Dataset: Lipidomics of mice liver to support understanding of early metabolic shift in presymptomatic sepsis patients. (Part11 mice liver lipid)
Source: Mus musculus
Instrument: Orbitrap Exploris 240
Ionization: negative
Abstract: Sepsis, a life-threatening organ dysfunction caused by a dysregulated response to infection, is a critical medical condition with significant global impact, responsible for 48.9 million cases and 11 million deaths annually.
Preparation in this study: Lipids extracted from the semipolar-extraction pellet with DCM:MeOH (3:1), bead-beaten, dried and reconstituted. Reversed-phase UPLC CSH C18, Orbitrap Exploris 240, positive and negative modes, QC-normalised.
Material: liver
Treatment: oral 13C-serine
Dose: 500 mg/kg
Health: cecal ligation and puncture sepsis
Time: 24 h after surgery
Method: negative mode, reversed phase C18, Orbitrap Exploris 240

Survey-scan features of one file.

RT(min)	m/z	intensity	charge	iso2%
14.90	684.606	1.3e6	1	43
14.90	711.625	8.5e5	1	30
14.92	762.622	5.4e5	1	26
14.92	707.613	5.4e5	1	28
15.22	1447.965	2.4e6	1	42
15.22	1469.947	7.9e5	1	42
15.45	1449.980	7.6e5	1	45
20.75	238.932	4.8e5	-	-
20.96	367.906	3.6e5	-	-
20.97	442.894	4.5e5	-	-
20.98	578.869	5.0e5	-	-
20.99	306.919	6.5e5	-	-
20.99	510.881	5.3e5	-	-
20.99	374.906	4.8e5	-	-
20.99	714.843	4.4e5	1	33
20.99	782.830	3.7e5	-	-
21.00	646.856	5.2e5	-	-
21.01	860.847	5.7e5	1	-
21.01	430.928	4.8e5	1	17
21.02	316.948	2.8e6	1	-
21.02	452.922	2.3e6	1	3
21.02	384.935	1.9e6	1	3
21.02	656.885	1.4e6	1	5
21.02	362.941	1.4e6	1	13
21.02	202.079	1.4e6	-	-
21.02	724.872	1.2e6	1	5
21.02	792.859	7.5e5	1	-
21.02	235.926	5.2e5	-	-
21.02	702.878	4.5e5	1	-
21.02	498.915	4.0e5	1	18
21.02	928.835	3.9e5	-	-
21.03	248.960	2.9e6	1	3
21.03	588.897	2.2e6	1	5
21.03	520.910	1.9e6	-	-
21.03	294.953	8.7e5	1	17
21.03	604.871	6.9e5	-	-
21.03	672.858	5.9e5	-	-
21.03	634.890	5.7e5	1	12
21.03	566.903	5.3e5	1	21
21.03	740.846	5.2e5	-	-
21.03	468.896	5.1e5	-	-
21.03	536.884	5.0e5	-	-
21.03	808.834	4.5e5	-	-
21.03	203.087	4.0e5	-	-
21.03	876.821	3.9e5	-	-
21.04	582.880	6.2e5	1	-
21.04	514.893	5.6e5	1	-
21.04	446.905	4.7e5	-	-
21.04	786.841	4.1e5	1	-
21.04	854.829	3.9e5	1	18
21.05	226.966	1.0e6	-	-
21.05	378.918	6.9e5	-	-
21.05	650.867	5.6e5	1	-
21.05	718.854	5.1e5	1	-
21.05	310.931	3.7e5	-	-
21.33	249.978	5.8e5	-	-
21.33	215.868	5.5e5	-	-
21.33	235.926	5.5e5	-	-
21.33	225.897	5.3e5	-	-
21.33	239.949	4.2e5	-	-
21.96	235.926	1.3e6	-	-
21.96	249.978	1.2e6	-	-
21.96	352.853	9.6e5	-	-
21.96	225.897	5.6e5	-	-
21.96	498.788	5.4e5	-	-
21.96	239.949	4.4e5	-	-
